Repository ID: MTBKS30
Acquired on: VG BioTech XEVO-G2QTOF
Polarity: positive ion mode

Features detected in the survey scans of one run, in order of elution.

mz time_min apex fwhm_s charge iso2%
315.250 12.15 1.2e2 5 - -
234.959 12.16 3.3e2 8 - -
236.957 12.17 2.0e2 3 - -
472.428 12.17 1.9e2 4 - -
185.118 12.17 1.7e2 6 - -
326.376 12.17 1.5e2 4 - -
545.385 12.17 1.5e2 4 - -
315.260 12.17 1.4e2 2 - -
391.287 12.18 2.6e2 9 - -
881.620 12.18 2.2e2 6 - -
441.333 12.18 1.9e2 8 - -
273.168 12.18 1.7e2 11 - -
365.174 12.18 1.6e2 8 - -
59.061 12.18 1.4e2 2 - -
236.146 12.19 3.3e2 2 - -
158.154 12.19 1.3e2 7 - -
335.198 12.19 3.0e2 11 - -
284.326 12.19 2.0e2 7 - -
293.210 12.19 1.5e2 3 - -
237.170 12.19 1.4e2 7 - -
381.175 12.19 1.3e2 10 - -
297.248 12.19 1.3e2 2 - -
141.140 12.19 1.2e2 10 - -
429.236 12.19 1.2e2 4 - -
661.480 12.19 1.2e2 2 - -
111.021 12.20 2.4e2 5 - -
749.524 12.20 1.8e2 3 - -
383.182 12.20 1.3e2 5 - -
427.391 12.21 2.2e2 4 - -
399.188 12.21 1.9e2 12 - -
251.186 12.22 2.8e2 5 - -
142.122 12.22 2.2e2 6 - -
279.099 12.22 2.0e2 3 - -
151.096 12.22 1.8e2 2 - -
354.425 12.22 1.4e2 4 - -
284.336 12.23 2.1e2 13 - -
353.206 12.24 1.8e2 5 - -
151.099 12.24 1.6e2 5 - -
103.954 12.24 1.4e2 7 - -
381.158 12.24 1.3e2 7 - -
